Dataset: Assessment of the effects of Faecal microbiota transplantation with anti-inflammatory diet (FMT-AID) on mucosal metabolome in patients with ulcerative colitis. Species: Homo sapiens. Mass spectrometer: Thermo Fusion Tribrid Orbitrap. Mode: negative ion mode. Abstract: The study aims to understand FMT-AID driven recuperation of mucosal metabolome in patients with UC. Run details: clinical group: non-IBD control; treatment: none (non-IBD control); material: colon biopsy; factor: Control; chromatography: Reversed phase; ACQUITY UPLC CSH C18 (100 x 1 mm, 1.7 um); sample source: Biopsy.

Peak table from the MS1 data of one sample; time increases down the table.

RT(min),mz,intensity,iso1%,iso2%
10.69,306.1797,2.9e4,-,-
10.69,453.1803,2.2e4,-,-
10.69,561.3596,1.8e4,-,-
10.69,514.2855,1.4e4,-,-
10.72,239.0600,1.5e5,-,-
10.72,496.3423,1.4e5,23,-
10.72,445.3306,9.5e4,21,-
10.72,333.1845,6.8e4,-,-
10.72,644.4128,6.6e4,-,-
10.72,351.2549,6.2e4,-,-
10.72,592.2672,6.2e4,-,-
10.72,428.3392,5.4e4,-,-
10.72,539.4332,4.8e4,-,-
10.72,424.1488,3.4e4,-,-
10.72,270.2161,3.3e4,-,-
10.72,403.1802,3.2e4,-,-
10.72,132.9002,2.9e4,-,-
10.72,210.0409,2.3e4,-,-
10.72,335.1818,1.9e4,-,-
10.75,99.9258,3.0e5,-,-
10.75,136.8916,2.5e5,-,-
10.75,301.2391,2.3e5,18,-
10.75,128.9497,2.2e5,-,-
10.75,98.9391,1.9e5,-,-
10.75,600.2051,1.9e5,32,-
10.75,437.3050,1.6e5,24,28
10.75,118.9268,1.5e5,-,-
10.75,353.1646,1.4e5,-,-
10.75,133.9235,1.1e5,-,-
10.75,442.1676,1.0e5,24,-
10.75,102.9320,9.7e4,-,-
10.75,373.2369,8.8e4,20,-
10.75,135.8947,8.0e4,-,-
10.75,329.0245,7.4e4,-,-
10.75,110.9758,6.2e4,-,-
10.75,299.0138,6.1e4,-,-
10.75,511.4744,5.6e4,-,-
10.75,370.1827,4.6e4,-,-
10.75,476.2978,4.5e4,-,-
10.75,341.2261,4.1e4,-,-
10.75,277.1450,4.0e4,-,-
10.75,589.3905,3.7e4,-,-
10.75,612.2539,3.5e4,-,-
10.75,207.0123,3.4e4,-,-
10.75,363.2547,2.9e4,-,-
10.75,441.2241,2.8e4,-,-
10.75,137.8918,2.6e4,-,-
10.75,299.0317,2.4e4,-,-
10.75,285.1267,2.2e4,-,-
10.75,403.0250,2.0e4,-,-
10.75,353.2012,2.0e4,-,-
10.75,461.3287,2.0e4,-,-
10.75,675.3373,1.9e4,-,-
10.75,173.9948,1.8e4,-,-
10.75,526.4497,1.8e4,-,-
10.75,287.2234,1.7e4,-,-
10.75,221.1314,1.6e4,-,-
10.75,421.3331,1.5e4,-,-
10.75,425.3648,1.5e4,-,-
10.75,257.1398,1.5e4,-,-
10.75,309.1021,1.4e4,-,-
10.78,374.1330,3.0e5,11,27
10.78,114.9342,2.7e5,-,-
10.78,408.2530,2.4e5,18,-
10.78,436.3442,1.9e5,25,-
10.78,494.3265,1.9e5,28,-
10.78,317.2128,1.5e5,-,-
10.78,429.1749,1.1e5,-,-
10.78,209.0950,1.1e5,-,-
10.78,403.1647,1.1e5,21,40
10.78,400.1568,9.3e4,-,-
10.78,265.1577,9.3e4,-,-
10.78,391.2087,8.5e4,-,-
10.78,243.1969,8.2e4,-,-
10.78,100.9345,8.1e4,-,-
10.78,117.9361,6.8e4,-,-
10.78,365.2260,6.5e4,-,-
10.78,100.9350,5.7e4,-,-
10.78,131.9472,4.7e4,-,-
10.78,610.3917,4.5e4,-,-
10.78,613.3995,4.3e4,-,-
10.78,257.2126,3.9e4,-,-
10.78,116.9307,3.9e4,-,-
10.78,385.1918,3.9e4,-,-
10.78,116.9304,3.7e4,-,-
10.78,560.3350,3.6e4,-,-
10.78,285.2592,3.4e4,-,-
10.78,130.9412,3.2e4,-,-
10.78,503.2658,3.1e4,-,-
10.78,130.9472,3.1e4,-,-
10.78,384.1621,3.1e4,-,-
10.78,255.2255,2.9e4,-,-
10.78,131.9155,2.7e4,-,-
10.78,369.2140,2.5e4,-,-
10.78,194.0459,2.1e4,-,-
10.78,188.9864,1.7e4,-,-
10.78,652.4031,1.6e4,-,-
10.78,379.2701,1.5e4,-,-
10.78,443.2276,1.5e4,-,-
10.78,129.0193,1.3e4,-,-
